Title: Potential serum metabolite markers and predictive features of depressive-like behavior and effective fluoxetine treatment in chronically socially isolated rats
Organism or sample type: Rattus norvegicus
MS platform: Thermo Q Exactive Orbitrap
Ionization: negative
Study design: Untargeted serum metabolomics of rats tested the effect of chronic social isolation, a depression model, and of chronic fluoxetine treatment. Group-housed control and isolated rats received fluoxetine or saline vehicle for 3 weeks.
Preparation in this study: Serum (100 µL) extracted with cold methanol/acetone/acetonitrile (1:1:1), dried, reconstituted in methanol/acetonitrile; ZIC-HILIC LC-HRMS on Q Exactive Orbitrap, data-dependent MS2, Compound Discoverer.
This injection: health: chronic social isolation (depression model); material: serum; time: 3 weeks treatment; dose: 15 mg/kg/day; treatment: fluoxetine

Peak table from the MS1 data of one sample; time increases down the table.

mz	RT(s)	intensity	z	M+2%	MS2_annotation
89.0251	40	5.6e6	-	-
240.9792	48	3.4e7	1	-
293.1793	51	5.7e7	1	-	C14H29O4S-
265.1479	51	3.8e7	1	-
309.1741	51	1.6e7	-	-
337.2055	51	1.2e7	-	-
279.1634	51	8.1e6	-	-
381.2315	51	4.6e6	-	-
230.9972	54	1.2e8	-	-
151.0411	54	2.1e7	-	-
397.2262	54	2.5e6	-	-
353.2002	54	2.4e6	-	-
161.0230	58	1.8e7	1	-
325.1841	58	5.2e6	-	-	C18H29O3S-
311.1688	58	4.1e6	-	-	C17H27O3S-
339.2000	58	1.5e6	-	-
61.9883	58	1.4e6	-	-
267.1601	58	6.8e5	-	-
475.3065	58	5.8e5	-	-
233.1549	58	5.7e5	-	-
129.0571	61	1.7e7	-	-
112.9870	61	6.3e6	-	-
117.0571	61	3.6e6	-	-
137.0256	61	3.4e6	-	-
131.0726	61	3.3e6	-	-
173.0827	61	2.5e6	-	-
335.2229	61	2.2e6	-	-
351.2178	61	2.1e6	-	-
453.2863	61	1.9e6	-	-
165.0566	61	1.8e6	-	-
367.2128	61	1.7e6	-	-
181.0879	61	1.7e6	1	-
201.0566	61	1.2e6	-	-
297.1529	61	9.9e5	-	-
91.0044	61	8.6e5	-	-
89.0250	64	9.6e6	-	-
197.8087	64	1.5e6	-	-
195.8116	64	1.2e6	-	-
199.8057	64	7.2e5	-	-
885.5502	64	5.7e5	1	-
61.9882	68	2.3e6	-	-
149.9956	68	1.8e6	-	-
345.0510	68	6.1e5	-	-
185.1192	71	3.5e6	1	-
141.1298	71	9.4e5	-	-
311.2230	71	7.0e5	-	-
335.2230	75	1.5e6	1	-
157.0881	75	6.9e5	-	-
201.0566	75	5.9e5	-	-
187.1348	75	5.6e5	-	-
61.9883	78	2.4e6	-	-
159.1037	78	9.8e5	-	-
229.1449	81	2.1e6	-	-
240.9793	85	1.6e8	1	4
129.0570	85	5.8e7	1	-
103.0410	85	5.2e7	1	-
117.0570	85	1.7e7	-	-
161.0229	85	1.6e7	-	-
165.0565	85	5.9e6	-	-
131.0725	85	4.7e6	-	-
89.0238	85	3.9e6	-	-
158.0832	85	2.7e6	-	-
145.0517	85	2.6e6	-	-
187.0983	85	1.3e6	-	-
179.0358	85	7.7e5	-	-
161.0463	88	1.4e6	-	-
178.0517	91	3.3e7	-	-
265.1476	91	2.0e7	-	-
293.1790	91	1.1e7	-	-	C14H29O4S-
144.0676	91	7.5e5	-	-
230.9971	94	3.7e8	-	-
201.0233	94	2.1e8	-	-
153.0204	94	8.3e7	-	-	C7H5O4-
151.0410	94	5.1e7	1	-
112.9869	94	3.8e7	-	-
90.0283	94	3.4e7	-	-
89.0279	94	6.4e6	-	-
121.0671	94	4.9e6	-	-
325.1841	94	2.7e6	-	-
311.1686	94	2.6e6	-	-
167.0357	94	2.2e6	-	-
187.0426	94	1.8e6	-	-
79.9568	94	1.3e6	-	-
110.9770	94	9.3e5	-	-
89.0250	98	5.3e8	1	1
239.9976	98	1.2e7	1	-
131.0361	98	1.1e7	-	-
115.0413	98	4.8e6	1	-
175.0619	98	3.7e6	-	-
147.0674	98	2.8e6	-	-
87.0093	98	1.9e6	-	-
160.0414	98	1.9e6	-	-
295.1298	98	1.7e6	-	-
118.9053	98	1.6e6	-	-
116.9084	98	1.3e6	-	-
203.0568	98	8.0e5	-	-
87.0457	101	3.7e6	-	-
129.0207	101	1.5e6	1	-
133.0519	104	2.0e7	1	1
218.1038	107	3.8e7	-	-
